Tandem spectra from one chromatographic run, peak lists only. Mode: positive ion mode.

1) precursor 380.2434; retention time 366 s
127.853 32
196.066 30
215.951 35
226.798 37
290.893 31
308.921 30
313.162 31
329.685 30
335.861 30
346.248 30
350.874 30
368.229 33
377.263 38
380.245 100

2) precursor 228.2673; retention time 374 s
116.973 53
118.968 62
120.956 48
126.969 53
132.959 51
136.927 48
148.955 49
158.975 47
167.050 45
169.060 44
174.089 47
174.944 65
174.983 100
187.026 46

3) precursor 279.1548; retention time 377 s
133.064 96
137.056 50
137.138 47
149.022 100
161.065 41
184.072 45
189.119 40
199.036 40
224.125 74
240.100 41
241.917 40
250.114 48
251.151 41
277.111 40

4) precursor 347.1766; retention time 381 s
147.035 80
162.135 74
167.135 72
199.168 80
219.045 88
225.947 100
245.095 75
253.057 72
254.744 72
275.074 77
283.908 71
299.138 85
319.071 72
320.883 78

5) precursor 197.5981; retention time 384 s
120.950 46
122.033 46
129.096 59
135.119 45
138.067 100
138.963 65
147.072 50
156.077 88
156.965 49
158.967 50
165.086 55
169.017 49
174.975 46
177.083 60

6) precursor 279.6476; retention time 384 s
93.068 23
95.085 24
104.107 25
147.112 25
149.023 100
152.103 25
195.089 24
224.126 47
225.130 32
225.161 27
235.971 28
236.953 27
259.949 23
276.086 29

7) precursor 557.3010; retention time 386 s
122.106 35
139.097 32
175.104 34
196.074 68
211.152 34
239.231 100
242.280 59
257.247 58
286.311 34
289.144 71
313.278 66
321.156 46
352.931 32
467.005 34

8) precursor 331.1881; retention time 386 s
84.924 50
121.101 43
145.063 44
150.096 38
161.885 38
171.033 46
192.024 48
210.066 45
215.107 38
220.095 38
258.907 48
270.925 38
276.155 100
296.326 38

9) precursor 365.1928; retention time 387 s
123.079 100
133.100 49
175.044 53
180.955 52
191.178 51
195.131 47
205.060 57
219.915 61
256.906 49
270.047 62
289.872 49
301.160 55
314.943 48
350.270 49

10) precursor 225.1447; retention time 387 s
95.082 45
99.114 60
101.949 49
112.070 47
120.954 85
123.082 43
131.082 41
138.961 100
140.957 45
145.927 46
157.097 57
166.961 46
174.977 67
182.990 43

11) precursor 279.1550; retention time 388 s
112.991 41
130.998 42
133.065 100
135.079 27
149.022 99
158.035 29
184.068 28
195.089 35
206.819 27
224.088 27
224.126 93
229.145 26
250.102 29
255.905 27

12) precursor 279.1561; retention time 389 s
105.068 25
109.096 17
115.022 15
133.061 24
149.020 100
150.092 18
182.113 17
193.032 15
195.083 24
207.120 15
211.068 15
224.124 70
225.131 37
239.928 16

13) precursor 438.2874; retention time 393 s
165.096 26
247.046 23
250.165 22
258.269 24
278.139 28
290.166 25
307.191 26
328.211 24
329.933 24
354.964 23
377.184 23
403.980 25
435.265 29
438.284 100

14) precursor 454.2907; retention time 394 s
109.029 45
117.089 50
130.056 46
137.096 46
210.057 48
231.076 46
235.121 49
242.283 100
255.118 52
263.202 52
313.274 96
346.283 53
366.004 55
435.477 46

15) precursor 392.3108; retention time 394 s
124.077 38
140.141 100
149.023 38
170.996 37
201.204 49
210.008 36
215.886 38
237.127 40
284.864 42
305.206 46
327.249 44
349.167 39
361.169 44
370.895 37

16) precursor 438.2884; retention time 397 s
109.057 37
186.148 40
203.109 40
206.121 38
215.092 38
220.127 41
258.276 52
277.181 36
293.076 38
304.171 37
381.146 41
399.302 36
407.999 43
438.287 100

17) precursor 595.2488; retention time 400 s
140.145 23
158.101 18
286.089 18
319.156 19
322.218 22
324.154 18
363.004 18
375.036 21
393.027 23
442.195 19
494.057 18
509.263 19
593.378 20
595.253 100

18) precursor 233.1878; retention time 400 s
71.047 55
108.994 52
119.087 57
120.089 55
123.093 52
133.102 56
149.938 53
159.074 62
171.085 52
174.137 55
203.136 60
205.120 54
213.941 63
217.150 100

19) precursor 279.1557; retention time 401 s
107.087 63
121.085 63
140.037 47
143.009 53
143.082 52
149.023 100
150.029 68
152.118 49
156.078 51
161.101 51
168.024 48
177.820 63
184.068 55
210.965 47

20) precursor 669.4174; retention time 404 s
97.105 25
134.086 22
135.054 28
137.132 24
242.280 25
259.169 23
277.138 23
315.041 22
374.223 25
405.229 24
418.836 25
601.271 36
651.015 22
669.414 100

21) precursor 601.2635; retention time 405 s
210.081 10
243.043 10
270.991 10
309.170 10
338.206 10
355.054 12
370.180 11
386.140 10
423.202 9
425.256 9
467.057 11
497.173 10
520.095 11
601.265 100

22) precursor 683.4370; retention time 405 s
123.942 8
201.052 11
240.249 8
259.173 11
283.111 8
361.970 9
392.317 8
410.261 8
441.154 10
500.084 7
531.826 7
598.264 8
630.321 9
683.438 100

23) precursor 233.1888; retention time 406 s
102.975 22
104.964 22
110.975 29
119.018 23
125.071 25
131.084 29
133.068 23
135.049 26
165.055 27
171.083 33
201.126 45
203.144 24
217.157 100
233.190 24

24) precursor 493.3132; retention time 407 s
118.049 8
121.061 8
206.110 8
207.097 9
221.153 10
256.294 9
273.127 10
277.148 8
300.175 8
313.268 19
322.181 10
322.675 9
491.383 10
493.316 100

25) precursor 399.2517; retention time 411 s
119.084 100
120.089 31
187.072 28
191.104 31
202.021 29
204.186 35
218.798 32
277.062 31
283.111 30
283.267 31
287.323 38
327.394 34
331.349 30
335.292 30

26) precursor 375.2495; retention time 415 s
149.132 34
163.069 35
173.080 39
190.095 44
200.105 34
211.059 34
219.171 31
232.034 38
244.089 34
248.126 37
277.217 34
286.904 33
373.218 85
375.247 100

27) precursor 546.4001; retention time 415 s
104.107 48
165.088 24
177.110 35
184.072 100
187.097 20
230.928 19
236.163 20
247.202 29
270.311 31
291.224 26
293.167 46
331.092 19
363.941 21
413.824 19

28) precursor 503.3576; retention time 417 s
91.054 34
127.106 34
133.090 37
168.096 33
233.117 33
236.149 57
277.131 33
291.222 41
293.172 50
306.892 33
331.229 33
369.161 36
501.379 35
503.356 100

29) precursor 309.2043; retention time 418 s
93.069 19
107.049 21
115.957 16
116.964 18
124.118 21
133.064 100
133.095 16
138.124 18
149.056 25
157.062 19
157.099 32
162.897 17
176.078 16
293.107 19

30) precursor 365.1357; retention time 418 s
107.085 94
111.040 100
129.118 58
153.054 47
178.107 52
181.032 50
183.003 45
188.141 53
190.123 51
284.294 61
288.897 57
302.868 51
324.365 56
325.237 45

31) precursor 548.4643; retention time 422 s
117.106 4
121.061 4
177.109 6
247.201 5
270.313 100
271.317 31
272.326 8
277.134 4
279.154 8
281.120 4
282.204 4
293.168 8
437.028 4
538.269 4

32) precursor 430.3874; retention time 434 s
121.098 18
169.084 11
181.121 10
191.013 11
206.150 12
207.034 10
219.063 10
227.073 14
283.191 10
311.292 100
312.293 22
313.312 11
316.190 10
321.368 10

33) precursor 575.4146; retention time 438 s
193.083 10
210.080 9
249.108 12
278.096 11
295.182 10
297.238 17
301.155 10
339.151 9
349.176 19
391.311 10
408.111 10
534.251 11
573.399 10
575.412 100

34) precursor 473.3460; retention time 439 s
115.073 16
119.085 15
121.099 15
133.058 14
175.107 15
202.124 21
217.102 15
225.073 25
253.167 24
263.115 15
323.150 15
363.160 15
449.004 15
473.343 100

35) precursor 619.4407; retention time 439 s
277.111 16
277.138 15
290.991 16
291.237 15
296.164 16
297.236 25
331.171 15
349.176 96
350.181 37
351.173 22
377.222 18
420.200 16
617.359 20
619.440 100

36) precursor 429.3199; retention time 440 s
105.070 10
153.133 9
158.101 7
200.083 7
209.152 7
223.105 8
249.112 7
253.105 7
290.099 7
311.273 8
322.861 10
324.329 8
362.238 7
429.315 100

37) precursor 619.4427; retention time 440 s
213.213 14
233.117 14
267.121 21
277.182 15
278.116 15
291.233 20
343.215 19
348.291 15
349.174 100
349.237 18
350.176 36
552.325 17
576.753 14
619.436 96

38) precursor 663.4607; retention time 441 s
125.015 22
299.355 21
309.694 21
320.804 24
333.199 21
341.266 30
349.178 28
376.325 24
377.237 25
388.241 46
389.244 43
450.352 22
547.094 20
663.462 100

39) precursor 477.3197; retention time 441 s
215.098 22
216.973 20
232.841 20
238.149 22
251.085 20
281.185 20
284.109 19
309.197 20
367.326 19
419.247 19
421.222 20
435.262 21
448.293 21
477.314 100

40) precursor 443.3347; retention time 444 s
95.087 7
142.079 6
147.032 6
157.084 6
171.030 7
183.065 8
192.183 6
207.050 6
248.060 6
331.146 6
343.032 6
385.143 6
399.719 7
443.334 100

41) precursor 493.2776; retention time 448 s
142.027 28
161.070 26
177.038 31
225.079 44
243.099 27
251.092 33
267.106 30
267.161 30
278.154 31
381.141 37
423.202 27
433.267 35
491.342 52
493.279 100

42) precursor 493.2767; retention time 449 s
159.108 49
235.127 44
263.090 41
276.155 41
286.092 46
307.223 41
321.125 48
323.175 50
403.324 42
405.293 57
433.244 100
491.229 51
491.364 44
493.278 85

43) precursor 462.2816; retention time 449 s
97.028 48
137.020 50
208.122 46
225.863 47
226.140 87
248.126 48
290.135 77
337.152 46
340.894 46
343.193 77
345.185 47
460.270 84
460.366 47
462.279 100

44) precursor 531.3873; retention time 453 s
153.056 28
197.084 30
234.191 29
249.112 28
251.129 32
266.153 28
321.186 25
364.324 27
394.219 29
404.761 26
455.269 25
473.335 32
529.329 41
531.388 100

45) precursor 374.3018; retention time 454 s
111.086 66
119.090 85
143.085 100
147.115 62
151.071 63
172.034 63
194.120 62
205.037 71
220.881 75
233.084 77
233.154 66
236.007 64
253.025 84
374.304 95

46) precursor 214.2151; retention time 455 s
95.084 49
105.066 35
115.046 48
119.087 42
121.096 46
138.098 100
139.052 39
140.992 45
143.070 49
150.057 42
161.131 39
185.128 44
198.002 38
211.112 42

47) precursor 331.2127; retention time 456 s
123.082 65
133.983 62
145.067 66
189.040 94
204.129 100
211.109 72
221.141 55
229.042 78
251.098 75
254.929 66
256.052 68
275.160 68
276.943 69
288.214 78

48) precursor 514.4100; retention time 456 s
174.075 21
189.054 23
230.139 39
235.063 23
267.207 22
286.199 48
306.094 20
342.264 100
343.265 52
344.276 21
379.237 23
398.328 26
398.365 23
511.826 22

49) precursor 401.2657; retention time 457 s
125.055 26
149.095 26
205.143 28
237.122 26
241.098 25
245.064 32
260.087 25
287.330 28
289.104 26
292.225 29
304.178 25
399.267 43
399.308 100
401.266 38

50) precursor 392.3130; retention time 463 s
140.067 18
150.083 21
171.129 24
175.146 18
189.163 19
203.081 18
211.048 19
262.176 100
263.178 41
269.174 23
276.189 30
287.187 19
337.350 18
390.296 26

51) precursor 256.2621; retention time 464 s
88.079 51
100.076 50
102.090 47
129.048 39
131.087 43
135.051 45
158.153 40
171.098 47
192.995 40
194.988 39
198.924 46
217.134 49
227.025 39
256.262 100

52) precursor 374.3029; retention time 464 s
109.101 43
135.116 64
153.059 39
157.093 40
167.138 42
169.037 40
179.140 79
217.072 42
247.077 42
263.127 42
305.060 57
305.216 42
358.900 43
374.302 100

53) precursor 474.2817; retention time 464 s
185.083 25
189.130 26
194.125 24
202.118 50
220.130 44
227.061 23
238.139 56
302.134 32
333.271 25
362.154 42
388.344 27
413.258 23
414.254 42
474.280 100

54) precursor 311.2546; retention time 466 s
103.074 45
137.132 61
151.147 79
172.904 47
179.034 46
200.979 46
207.068 50
213.143 66
222.986 57
279.163 46
285.181 52
287.187 53
294.174 52
303.184 100

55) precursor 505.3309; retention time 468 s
119.081 27
137.050 26
163.029 27
175.155 29
237.116 29
237.165 28
249.181 37
251.099 30
265.096 26
336.171 39
416.331 35
503.331 29
503.372 51
505.328 100

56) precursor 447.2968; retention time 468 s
135.116 33
140.181 35
155.105 32
178.995 42
193.090 45
281.249 36
313.271 36
333.165 33
349.191 34
359.267 44
445.235 36
445.273 44
445.321 91
447.300 100

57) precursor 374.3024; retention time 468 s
99.046 20
121.100 22
169.042 20
205.118 19
207.111 21
208.839 19
209.081 22
215.063 25
245.160 18
264.891 19
268.867 19
311.223 18
317.249 19
374.299 100

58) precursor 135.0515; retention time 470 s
73.940 37
107.070 22
118.075 44
119.061 26
120.080 31
121.089 100
121.118 13
122.079 25
124.972 35

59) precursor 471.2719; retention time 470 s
118.079 48
165.086 100
167.065 41
181.114 40
196.149 46
225.070 43
250.177 40
268.016 41
325.234 61
351.989 43
362.158 41
411.242 53
413.267 67
471.276 100

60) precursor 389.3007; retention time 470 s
105.065 75
109.098 73
133.104 82
135.058 82
158.108 79
171.113 75
185.129 84
237.114 100
268.169 81
273.120 73
297.103 73
325.146 82
332.327 84
359.206 81

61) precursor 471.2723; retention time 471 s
99.094 49
165.084 97
181.115 76
183.143 42
185.077 42
185.109 45
194.910 46
203.176 70
206.164 43
273.192 50
388.882 54
411.247 100
412.257 67
471.272 67

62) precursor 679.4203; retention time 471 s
111.042 11
205.130 11
225.104 11
353.263 12
370.404 11
374.290 12
394.230 12
421.307 11
423.254 11
440.300 11
556.180 12
556.494 12
677.481 23
679.418 100

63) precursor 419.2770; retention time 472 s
79.044 39
115.124 40
135.116 46
138.100 51
142.060 39
153.053 68
154.055 38
193.081 50
201.159 43
211.071 40
255.873 43
267.186 39
281.181 43
419.278 100

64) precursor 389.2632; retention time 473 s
133.069 85
153.091 100
157.011 76
185.049 88
185.122 78
219.062 75
245.175 80
251.312 95
269.233 88
305.178 86
331.262 83
343.183 73
357.145 80
371.900 83

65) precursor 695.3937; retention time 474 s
333.199 27
333.290 29
349.211 24
391.276 30
405.233 25
417.371 27
423.271 25
425.111 26
425.144 29
425.194 25
630.320 27
677.347 25
691.446 26
695.387 100

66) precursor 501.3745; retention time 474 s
109.098 22
123.080 23
151.147 21
165.086 39
166.131 23
195.067 25
236.004 21
253.169 31
277.175 28
285.120 26
332.212 21
429.287 21
445.277 27
501.377 100

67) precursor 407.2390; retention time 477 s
121.105 39
137.090 43
149.099 39
165.086 38
177.090 38
180.032 47
181.120 40
234.892 39
277.148 37
303.190 41
317.196 61
343.191 43
405.300 46
407.244 100

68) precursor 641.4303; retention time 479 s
173.077 45
186.119 45
277.144 57
336.181 53
353.192 47
363.261 56
377.227 48
416.395 65
431.334 53
517.365 50
576.270 59
607.734 51
639.436 64
641.428 100

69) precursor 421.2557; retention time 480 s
125.058 20
135.043 17
153.052 100
154.054 16
171.065 30
171.139 12
227.122 9
249.106 12
293.178 12
305.176 16
309.135 24
361.237 16
419.212 9
421.251 22

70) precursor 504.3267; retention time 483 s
106.072 40
151.075 58
165.090 56
197.082 90
254.130 50
263.120 40
332.185 46
336.224 43
339.217 40
392.205 42
444.309 44
447.271 100
501.363 47
502.310 54

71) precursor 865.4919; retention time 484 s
233.981 8
313.200 7
334.232 8
343.210 8
356.139 7
356.906 6
376.316 12
421.249 7
425.132 7
464.523 8
553.253 100
554.258 45
555.264 14
615.295 6

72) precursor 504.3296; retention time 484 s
179.071 74
197.079 33
208.052 31
249.108 34
254.134 37
332.182 34
335.212 34
390.199 29
417.320 35
444.303 62
447.274 43
501.364 52
502.329 46
504.325 100

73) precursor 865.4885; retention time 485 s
182.124 7
211.095 7
414.335 8
459.308 7
469.288 7
479.279 7
486.864 8
507.325 9
508.370 8
552.152 7
553.258 100
554.257 41
555.266 12
682.912 7

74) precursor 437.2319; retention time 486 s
123.075 38
125.135 34
136.120 35
149.132 38
170.986 36
191.140 35
239.054 37
243.052 34
257.069 60
275.076 100
319.196 80
325.135 38
421.413 49
435.263 39

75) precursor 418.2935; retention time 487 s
125.061 18
135.042 8
136.043 7
153.053 100
154.055 9
171.065 14
171.134 9
172.073 8
304.224 10
309.132 25
337.203 9
359.226 8
361.236 9
418.289 16

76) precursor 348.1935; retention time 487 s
164.874 16
214.005 14
219.173 100
221.145 15
266.205 18
269.711 15
279.094 16
304.224 16
317.144 24
318.143 17
324.191 15
335.154 52
346.244 15
348.193 24

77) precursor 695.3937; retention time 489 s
109.100 13
209.985 12
279.130 18
327.289 15
376.262 15
381.246 13
401.309 13
463.052 13
551.460 14
601.115 13
647.379 17
693.446 15
693.508 17
695.389 100

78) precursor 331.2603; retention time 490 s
99.042 100
127.040 41
133.019 44
136.043 43
157.094 38
164.108 40
193.048 37
197.104 48
207.045 38
220.148 45
259.134 42
267.157 45
283.155 35
311.294 39

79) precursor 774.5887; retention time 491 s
186.080 7
277.138 6
336.219 7
357.767 6
376.315 27
377.236 10
393.228 6
418.282 7
421.254 100
422.258 42
423.265 10
459.385 6
461.291 8
515.367 6

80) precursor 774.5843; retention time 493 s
185.071 15
211.126 15
218.080 13
253.143 15
293.138 17
376.319 38
377.320 20
419.307 18
421.253 100
422.248 20
461.283 18
461.373 17
462.330 15
614.392 14

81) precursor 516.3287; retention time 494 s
195.064 24
202.122 38
213.071 25
230.112 41
248.127 64
261.163 18
266.135 67
275.167 29
335.217 35
404.199 43
405.222 22
441.074 21
456.307 44
516.330 100

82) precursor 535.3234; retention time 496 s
119.085 47
128.951 36
160.066 34
167.081 35
175.112 34
193.081 34
311.114 34
336.163 45
406.243 34
434.324 35
481.290 40
500.830 46
520.575 56
535.322 100

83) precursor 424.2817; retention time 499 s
71.892 51
137.139 55
176.107 61
184.011 60
190.119 100
202.089 51
221.110 68
222.111 85
223.141 54
292.116 69
313.208 66
324.368 56
361.250 52
422.211 52

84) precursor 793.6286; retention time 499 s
220.166 17
221.171 83
222.178 25
236.165 22
237.166 12
249.173 15
250.177 100
251.182 18
266.171 34
362.298 29
405.249 11
408.307 35
409.315 13
517.335 11

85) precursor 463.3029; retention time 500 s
109.094 29
169.092 30
181.046 33
206.170 33
279.034 31
289.216 29
319.228 43
332.292 32
333.291 30
375.214 33
399.354 29
461.279 55
461.349 68
463.302 100

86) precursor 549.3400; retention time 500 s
216.063 15
225.071 15
258.150 15
261.086 17
265.066 17
275.164 15
276.159 26
336.178 18
377.196 40
378.220 30
436.293 14
489.322 36
490.329 19
549.336 100

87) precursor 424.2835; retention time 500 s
97.103 41
107.091 39
109.067 41
165.165 39
167.113 42
176.107 50
192.143 39
193.090 42
194.117 100
204.099 39
245.052 42
313.204 45
321.162 38
331.214 54

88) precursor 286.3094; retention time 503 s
99.042 38
102.092 38
110.975 33
119.090 37
120.076 100
123.027 38
130.043 42
157.019 38
159.141 42
171.072 39
186.121 35
218.056 40
222.143 33
228.170 45

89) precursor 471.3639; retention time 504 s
124.109 6
139.007 5
266.117 5
275.134 5
280.188 5
284.150 5
291.110 4
295.162 5
307.112 6
307.136 5
342.289 5
425.268 5
468.792 5
471.362 100

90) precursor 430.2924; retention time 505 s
110.040 9
139.068 10
172.084 12
197.252 9
262.106 13
263.164 9
318.165 56
319.167 21
325.211 15
389.318 9
395.255 9
427.335 13
428.338 32
430.292 100

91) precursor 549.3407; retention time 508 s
207.066 9
225.071 25
295.197 8
304.155 8
377.191 30
378.191 12
378.222 12
437.214 26
438.212 12
489.318 35
490.319 8
546.372 11
547.366 9
549.339 100

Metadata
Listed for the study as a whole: Acropora, Porites
Acquired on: maXis
Extract: 70% methanol
Method: maXis qTOF positive mode
Setting: Millennium island
Transect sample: E
Material: coral or algae tissue disc
Dataset: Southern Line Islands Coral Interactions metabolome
